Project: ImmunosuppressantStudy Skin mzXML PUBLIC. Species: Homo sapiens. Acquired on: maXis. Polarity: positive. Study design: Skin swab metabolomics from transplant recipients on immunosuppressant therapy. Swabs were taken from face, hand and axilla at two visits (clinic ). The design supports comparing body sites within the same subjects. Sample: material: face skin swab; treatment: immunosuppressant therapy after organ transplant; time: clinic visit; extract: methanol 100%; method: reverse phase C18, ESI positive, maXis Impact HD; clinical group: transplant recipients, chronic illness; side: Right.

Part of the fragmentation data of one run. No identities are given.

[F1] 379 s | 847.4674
{"peak_list": [[119.0884, 8], [163.1227, 7], [184.0753, 7], [227.1256, 9], [228.1372, 15], [239.1243, 10], [245.1384, 11], [255.2287, 13], [291.1547, 11], [321.2465, 8], [449.3123, 8], [591.2321, 13], [659.3682, 7], [847.4670, 100]]}

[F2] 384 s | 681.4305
{"peak_list": [[93.0675, 13], [111.1172, 14], [125.0977, 28], [167.1090, 26], [184.0743, 27], [193.1257, 14], [227.1300, 18], [261.2155, 17], [291.1965, 13], [678.4703, 13], [679.3575, 21], [679.4134, 30], [679.5180, 15], [681.4280, 100]]}

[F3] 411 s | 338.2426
{"peak_list": [[107.0512, 6], [107.0854, 6], [109.0992, 9], [123.0271, 7], [123.0436, 18], [125.0921, 7], [145.0427, 9], [153.0209, 6], [156.1779, 7], [165.0928, 16], [179.0995, 9], [191.1721, 7], [193.1228, 100], [194.1275, 30]]}

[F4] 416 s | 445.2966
{"peak_list": [[118.0467, 5], [125.0997, 5], [129.0504, 5], [148.0779, 5], [151.1176, 6], [165.1250, 6], [175.1109, 5], [187.1268, 5], [197.1042, 5], [319.2199, 6], [329.1544, 5], [443.2828, 5], [443.3362, 100], [445.2914, 5]]}

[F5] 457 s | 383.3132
{"peak_list": [[81.0692, 9], [83.0494, 9], [95.0841, 8], [111.0459, 8], [129.0723, 8], [134.1000, 9], [137.1310, 9], [161.1353, 7], [177.9845, 8], [185.1001, 9], [219.2112, 8], [227.2353, 8], [237.1208, 10], [383.3111, 100]]}

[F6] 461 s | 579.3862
{"peak_list": [[121.1040, 6], [159.1157, 6], [164.9185, 7], [239.1230, 6], [265.1118, 7], [267.1196, 11], [289.1032, 6], [313.2782, 6], [322.1653, 7], [323.1492, 7], [523.3585, 7], [545.3431, 12], [577.3978, 20], [579.3882, 100]]}

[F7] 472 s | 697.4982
{"peak_list": [[111.0804, 33], [137.0937, 39], [147.0836, 48], [175.1329, 37], [183.1001, 38], [233.1726, 50], [245.1421, 36], [254.1089, 36], [389.2561, 33], [401.2301, 100], [429.2835, 35], [694.4693, 38], [694.5219, 43], [695.4643, 85]]}

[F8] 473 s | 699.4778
{"peak_list": [[109.1036, 11], [139.1110, 11], [167.1039, 12], [227.1288, 15], [228.1306, 12], [269.2432, 14], [401.1802, 14], [401.2313, 20], [505.3173, 11], [696.4479, 12], [696.5172, 10], [697.4546, 30], [697.5273, 13], [699.4731, 100]]}

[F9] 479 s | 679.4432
{"peak_list": [[184.0775, 6], [189.1145, 5], [191.1417, 5], [197.0768, 5], [211.0943, 8], [213.1112, 7], [423.1988, 13], [424.2096, 6], [491.3358, 8], [505.3459, 9], [506.3626, 5], [676.4814, 5], [677.4312, 11], [679.4395, 100]]}

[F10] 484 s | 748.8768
{"peak_list": [[119.0506, 73], [133.0885, 60], [145.0681, 81], [147.0448, 89], [163.0784, 58], [189.0950, 61], [207.1059, 92], [267.1187, 100], [305.1403, 68], [419.2405, 49], [561.3787, 59], [563.3558, 48], [746.4347, 57], [746.4847, 57]]}

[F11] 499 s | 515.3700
{"peak_list": [[113.0760, 6], [134.1023, 5], [140.0781, 5], [142.9383, 9], [145.1034, 7], [163.1093, 7], [180.1377, 5], [233.1135, 21], [234.1145, 7], [235.1247, 5], [260.1538, 5], [261.1466, 100], [262.1523, 10], [313.2696, 11]]}

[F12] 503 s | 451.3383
{"peak_list": [[119.0898, 8], [123.0845, 7], [127.0374, 7], [135.0820, 7], [195.0937, 9], [203.1357, 9], [293.2111, 7], [308.1553, 7], [309.1279, 8], [382.1969, 7], [395.3504, 8], [405.2946, 17], [449.3365, 9], [451.3397, 100]]}

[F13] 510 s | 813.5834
{"peak_list": [[117.0909, 81], [175.1319, 35], [227.1293, 21], [233.1752, 26], [239.2033, 22], [291.2167, 41], [371.2409, 19], [796.5363, 19], [810.3763, 63], [810.8796, 61], [811.3857, 100], [811.5795, 23], [811.8786, 50], [813.5815, 45]]}

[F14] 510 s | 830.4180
{"peak_list": [[89.0593, 82], [133.0850, 99], [145.0699, 44], [147.0478, 81], [149.0417, 30], [159.1017, 41], [163.0772, 100], [177.1140, 58], [189.0963, 42], [207.1049, 48], [227.1260, 34], [251.1293, 44], [295.1587, 32], [828.5504, 38]]}

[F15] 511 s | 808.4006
{"peak_list": [[119.0509, 42], [133.0856, 84], [147.0475, 54], [149.0447, 32], [175.1351, 27], [177.1112, 38], [207.1061, 100], [225.0421, 37], [233.1245, 29], [251.1303, 40], [339.1808, 30], [483.3636, 30], [513.3062, 29], [805.5662, 31]]}

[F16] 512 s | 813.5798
{"peak_list": [[117.0914, 21], [147.0828, 11], [175.1278, 12], [215.1640, 13], [233.1760, 35], [291.2139, 10], [485.2956, 9], [563.3663, 10], [810.3815, 68], [810.8804, 54], [811.3816, 100], [811.5483, 12], [811.8781, 55], [813.5682, 11]]}

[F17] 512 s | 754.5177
{"peak_list": [[87.0451, 100], [89.0542, 28], [151.0748, 27], [203.1269, 60], [227.1302, 45], [261.1718, 30], [341.1956, 43], [369.1890, 32], [441.2725, 33], [515.3145, 37], [751.5148, 43], [751.5322, 42], [751.5504, 49], [752.5056, 29]]}

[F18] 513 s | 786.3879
{"peak_list": [[89.0590, 100], [119.0518, 71], [133.0860, 80], [147.0508, 46], [163.0777, 41], [167.0544, 40], [175.1327, 40], [189.0936, 39], [207.1056, 84], [223.0640, 56], [225.0430, 40], [251.1319, 64], [300.0616, 40], [784.5721, 37]]}

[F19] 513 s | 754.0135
{"peak_list": [[87.0437, 100], [133.0852, 54], [203.1309, 73], [233.1789, 48], [261.1626, 46], [315.1969, 45], [417.2433, 49], [418.2653, 50], [533.3396, 46], [591.3652, 52], [748.8823, 42], [751.4476, 41], [751.5103, 81], [751.5533, 73]]}

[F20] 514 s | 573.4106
{"peak_list": [[108.0839, 2], [137.0914, 2], [150.1351, 2], [195.1088, 3], [245.1211, 2], [291.1566, 2], [315.1552, 4], [317.1716, 100], [318.1779, 21], [319.1816, 3], [571.0389, 2], [571.4053, 2], [571.4425, 2], [573.4098, 26]]}

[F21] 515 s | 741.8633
{"peak_list": [[89.0599, 44], [113.0590, 37], [119.0510, 49], [133.0860, 93], [137.0657, 41], [147.0471, 54], [163.0782, 59], [177.1138, 73], [189.0943, 37], [207.1023, 100], [299.0629, 48], [300.0671, 37], [485.2783, 54], [487.3000, 39]]}

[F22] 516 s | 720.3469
{"peak_list": [[119.0513, 65], [133.0853, 26], [147.0476, 21], [163.0756, 29], [165.0557, 22], [167.0551, 28], [169.0322, 20], [175.1323, 22], [177.1131, 19], [207.1022, 29], [251.1295, 20], [433.2211, 19], [717.4912, 100], [718.4961, 70]]}

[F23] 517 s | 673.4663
{"peak_list": [[133.0860, 14], [147.0453, 16], [177.1114, 13], [225.1131, 16], [345.2023, 13], [347.2201, 20], [371.2387, 14], [415.2101, 14], [417.2213, 33], [418.2249, 13], [652.4479, 14], [653.4533, 18], [671.4547, 31], [673.4645, 100]]}

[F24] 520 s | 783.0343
{"peak_list": [[87.0438, 100], [117.0907, 22], [185.1190, 20], [203.1268, 37], [233.1732, 29], [319.2096, 19], [417.2282, 19], [457.2804, 17], [485.2768, 19], [503.2933, 20], [517.3895, 17], [779.5273, 32], [781.5131, 25], [783.0280, 18]]}

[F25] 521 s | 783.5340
{"peak_list": [[87.0422, 100], [88.0444, 61], [117.0943, 64], [153.0921, 57], [157.1233, 68], [159.1382, 57], [165.0909, 62], [203.1232, 65], [319.2127, 52], [335.1898, 53], [417.2494, 72], [475.2798, 71], [781.5539, 100], [783.5400, 78]]}

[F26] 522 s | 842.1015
{"peak_list": [[117.0910, 100], [175.1334, 92], [209.1251, 40], [211.1475, 35], [227.1984, 64], [233.1707, 46], [255.1550, 34], [291.2158, 35], [292.2123, 31], [295.2371, 37], [371.2466, 35], [389.2543, 58], [839.5717, 32], [840.4670, 32]]}

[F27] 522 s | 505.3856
{"peak_list": [[93.0732, 5], [98.0960, 5], [111.0437, 5], [153.0576, 4], [171.1228, 4], [287.1418, 5], [458.2747, 3], [503.2834, 9], [503.3621, 3], [505.3852, 100]]}

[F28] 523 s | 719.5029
{"peak_list": [[153.0897, 7], [189.1111, 8], [227.1279, 10], [233.1729, 7], [239.1250, 9], [433.2179, 9], [463.2521, 8], [465.2400, 11], [483.3671, 7], [505.3448, 10], [533.3781, 9], [716.5737, 7], [717.4882, 36], [719.4984, 100]]}

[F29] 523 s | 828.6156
{"peak_list": [[95.0879, 6], [109.1030, 10], [135.1179, 6], [203.1268, 6], [233.1906, 12], [234.1940, 5], [235.2089, 7], [253.2160, 100], [254.2176, 9], [277.2150, 17], [278.2205, 7], [411.3602, 7], [826.5946, 5], [828.6196, 18]]}

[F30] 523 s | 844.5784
{"peak_list": [[117.0893, 8], [175.1324, 13], [227.2009, 100], [228.2037, 25], [313.1971, 8], [371.2428, 9], [562.3818, 8], [563.3633, 10], [617.4482, 9], [679.4533, 8], [840.6401, 8], [841.5659, 15], [842.5624, 9], [844.5807, 45]]}

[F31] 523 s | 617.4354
{"peak_list": [[124.0849, 5], [184.8886, 5], [331.1515, 6], [333.1670, 29], [334.1683, 9], [345.2077, 5], [361.2051, 6], [363.2125, 17], [393.3499, 6], [540.0051, 6], [559.5378, 8], [615.4324, 9], [615.5806, 8], [617.4377, 100]]}

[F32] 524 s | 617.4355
{"peak_list": [[315.1557, 6], [331.1478, 13], [332.1536, 6], [333.1675, 28], [334.1692, 10], [363.2141, 10], [419.3214, 5], [427.0764, 6], [475.9886, 5], [477.9885, 6], [540.0057, 11], [615.4275, 11], [615.5786, 10], [617.4377, 100]]}

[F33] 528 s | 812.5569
{"peak_list": [[87.0431, 63], [145.0833, 16], [203.1283, 40], [241.2146, 100], [261.1753, 15], [277.2261, 14], [279.2343, 25], [341.1958, 14], [475.2903, 16], [515.3087, 15], [531.3157, 21], [533.3221, 14], [591.3748, 15], [792.0228, 18]]}

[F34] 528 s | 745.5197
{"peak_list": [[115.0739, 12], [117.0906, 9], [157.1225, 14], [233.1750, 8], [253.2167, 8], [267.1543, 8], [325.1670, 8], [445.2974, 10], [459.2354, 8], [487.3098, 10], [729.5246, 8], [742.5057, 10], [743.5150, 25], [745.5209, 100]]}

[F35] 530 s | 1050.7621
{"peak_list": [[131.0701, 8], [165.0908, 10], [184.8941, 8], [233.1924, 8], [234.1951, 8], [255.2318, 100], [256.2332, 17], [257.2343, 6], [259.2074, 6], [277.2153, 21], [278.2108, 6], [321.2392, 8], [1046.9983, 8], [1050.7568, 23]]}

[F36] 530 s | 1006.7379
{"peak_list": [[121.0658, 4], [133.0847, 3], [147.0799, 4], [233.1899, 6], [235.1330, 3], [253.2157, 2], [255.2323, 100], [256.2354, 17], [277.2154, 10], [278.2211, 3], [299.2577, 6], [321.2437, 3], [387.3098, 3], [1006.7391, 24]]}

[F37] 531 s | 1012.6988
{"peak_list": [[109.1028, 5], [133.0872, 5], [149.0926, 5], [211.1229, 6], [233.1876, 7], [255.2277, 27], [255.2689, 5], [256.2346, 18], [264.1843, 5], [301.1720, 8], [379.2707, 8], [561.4155, 7], [1008.7453, 7], [1012.6995, 100]]}

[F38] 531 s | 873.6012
{"peak_list": [[117.0890, 26], [175.1317, 9], [215.1465, 12], [255.2316, 10], [389.2602, 12], [545.3655, 11], [557.4301, 9], [561.4126, 9], [603.4098, 9], [621.4490, 9], [679.4510, 8], [737.4974, 10], [871.6234, 13], [873.6033, 100]]}

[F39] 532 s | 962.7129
{"peak_list": [[121.0639, 2], [133.0870, 4], [147.0796, 3], [165.0910, 3], [233.1894, 11], [255.2319, 100], [256.2353, 15], [277.2164, 13], [299.2592, 3], [321.2422, 3], [343.2793, 2], [387.3113, 2], [958.9535, 3], [962.7117, 25]]}

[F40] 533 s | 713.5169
{"peak_list": [[149.0245, 6], [228.2017, 7], [241.1829, 6], [281.2471, 10], [371.1586, 6], [375.2095, 7], [429.2661, 7], [433.2186, 8], [457.2648, 9], [659.4799, 7], [710.5828, 7], [711.3868, 6], [711.5090, 11], [713.5109, 100]]}

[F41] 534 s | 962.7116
{"peak_list": [[121.0634, 4], [165.0931, 4], [233.1912, 6], [234.1914, 4], [253.2136, 4], [255.1587, 5], [255.2319, 100], [256.2357, 20], [277.2178, 9], [299.2569, 4], [343.2857, 4], [958.4343, 4], [959.4591, 4], [962.7104, 28]]}

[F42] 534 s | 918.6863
{"peak_list": [[121.0640, 4], [147.0803, 2], [165.0916, 3], [191.1063, 2], [233.1896, 10], [255.2317, 100], [256.2362, 21], [259.2054, 2], [277.2157, 14], [278.2208, 3], [299.2585, 3], [321.2427, 3], [387.3086, 2], [918.6832, 19]]}

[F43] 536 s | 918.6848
{"peak_list": [[121.0615, 3], [133.0831, 3], [233.1887, 7], [234.1905, 3], [255.2318, 100], [256.2341, 13], [257.2368, 3], [259.2045, 3], [277.2166, 8], [299.2581, 5], [387.3136, 3], [914.9316, 2], [915.4303, 3], [918.6870, 19]]}

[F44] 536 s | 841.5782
{"peak_list": [[87.0439, 100], [89.0584, 44], [117.0894, 53], [133.0840, 88], [147.0484, 51], [163.0814, 47], [203.1289, 71], [267.2324, 62], [299.0605, 35], [341.1913, 35], [355.0645, 42], [359.2046, 44], [475.2847, 36], [841.5716, 56]]}

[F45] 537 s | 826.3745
{"peak_list": [[87.0454, 8], [119.0523, 11], [133.0839, 8], [147.0764, 10], [163.0797, 11], [184.8876, 8], [207.1048, 11], [239.0978, 9], [255.1869, 14], [255.2343, 41], [281.2446, 8], [469.2827, 8], [823.4598, 9], [826.3729, 100]]}

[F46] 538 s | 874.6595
{"peak_list": [[121.0664, 2], [133.0860, 2], [147.0807, 3], [165.0920, 3], [233.1899, 8], [255.2322, 100], [256.2357, 19], [257.2428, 2], [277.2172, 9], [278.2189, 2], [299.2580, 2], [321.2470, 3], [872.5726, 3], [874.6554, 13]]}

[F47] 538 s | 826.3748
{"peak_list": [[89.0596, 4], [121.0651, 4], [133.0872, 9], [177.1128, 4], [191.0710, 4], [207.1043, 6], [233.1903, 9], [239.0957, 7], [240.0957, 4], [255.2314, 100], [256.2367, 5], [259.2092, 3], [277.2173, 8], [826.3770, 56]]}

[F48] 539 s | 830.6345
{"peak_list": [[121.0630, 4], [165.0901, 3], [211.1303, 2], [233.1916, 6], [234.1952, 2], [255.2320, 100], [256.2357, 18], [257.2365, 2], [277.2162, 10], [278.2209, 2], [299.2581, 2], [387.3077, 2], [827.3772, 2], [830.6322, 16]]}

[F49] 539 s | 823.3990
{"peak_list": [[89.0582, 35], [119.0522, 74], [131.0710, 20], [133.0856, 89], [147.0455, 91], [163.0768, 100], [165.0585, 28], [167.0550, 37], [177.1103, 27], [207.1033, 49], [221.1374, 20], [281.2478, 35], [299.0589, 33], [821.5569, 20]]}

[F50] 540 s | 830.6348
{"peak_list": [[121.0649, 3], [133.0845, 1], [165.0917, 4], [177.1130, 2], [233.1895, 5], [234.1920, 2], [255.2320, 100], [256.2356, 20], [259.2020, 2], [277.2166, 7], [278.2231, 1], [299.2586, 1], [321.2437, 1], [830.6343, 12]]}

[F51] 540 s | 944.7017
{"peak_list": [[89.0604, 3], [133.0855, 5], [165.0920, 6], [177.1113, 3], [219.2086, 10], [233.1903, 17], [259.2054, 5], [277.2162, 15], [278.2176, 5], [281.2484, 100], [282.2505, 27], [321.2428, 4], [325.2698, 4], [944.7032, 35]]}

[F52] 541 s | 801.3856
{"peak_list": [[117.0363, 27], [119.0502, 34], [133.0873, 58], [147.0460, 79], [163.0803, 26], [207.1032, 100], [251.1289, 29], [344.9772, 23], [517.2803, 18], [743.4737, 17], [798.0500, 18], [798.1851, 21], [798.5341, 17], [799.5428, 28]]}

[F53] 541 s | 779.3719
{"peak_list": [[87.0431, 42], [89.0584, 39], [133.0862, 100], [147.0462, 34], [167.0554, 39], [177.1129, 47], [189.0941, 41], [207.1042, 90], [208.1059, 38], [251.1345, 37], [281.2522, 35], [299.0560, 37], [776.5676, 37], [777.5360, 63]]}

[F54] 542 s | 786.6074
{"peak_list": [[121.0633, 2], [147.0814, 2], [165.0906, 2], [209.1156, 2], [233.1897, 5], [255.2319, 100], [256.2354, 17], [277.2163, 7], [278.2174, 1], [299.2607, 3], [303.2296, 1], [387.3087, 1], [621.4482, 2], [786.6082, 10]]}

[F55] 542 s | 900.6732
{"peak_list": [[121.0645, 3], [133.0870, 2], [165.0898, 4], [209.1166, 3], [219.2099, 5], [233.1891, 8], [237.2200, 3], [263.2362, 4], [277.2159, 16], [278.2199, 3], [281.2474, 100], [282.2509, 20], [325.2727, 3], [900.6755, 24]]}

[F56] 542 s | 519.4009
{"peak_list": [[119.0854, 2], [162.8121, 1], [190.9106, 1], [195.1389, 1], [195.9683, 1], [217.1247, 2], [263.1622, 100], [264.1659, 16], [265.1666, 2], [270.3164, 1], [298.3445, 3], [302.8506, 2], [307.1282, 1], [519.3995, 17]]}

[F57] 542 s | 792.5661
{"peak_list": [[169.0376, 3], [233.1874, 3], [255.2315, 7], [256.2336, 5], [284.8118, 3], [465.2713, 4], [621.4489, 9], [622.4479, 6], [645.4352, 4], [788.5662, 4], [789.5330, 4], [789.5901, 5], [790.5891, 5], [792.5668, 100]]}

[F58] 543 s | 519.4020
{"peak_list": [[123.0800, 2], [123.1198, 2], [190.8912, 2], [203.0958, 2], [217.0816, 2], [218.1245, 2], [263.1624, 100], [264.1660, 22], [265.1700, 3], [270.3128, 3], [484.2845, 2], [516.3549, 2], [517.3835, 2], [519.4016, 15]]}

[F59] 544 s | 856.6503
{"peak_list": [[121.0995, 4], [165.0901, 2], [177.1094, 2], [219.2125, 5], [233.1901, 9], [234.1934, 3], [237.2189, 3], [277.2159, 9], [278.2151, 3], [281.2475, 100], [282.2500, 15], [283.2503, 3], [325.2714, 3], [856.6479, 18]]}

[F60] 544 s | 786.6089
{"peak_list": [[146.9821, 6], [165.0934, 12], [253.1494, 7], [255.1656, 7], [255.2327, 100], [256.2326, 19], [277.2162, 11], [501.2831, 9], [503.3029, 8], [545.4244, 8], [622.4569, 7], [643.4294, 7], [782.8444, 7], [786.6006, 20]]}
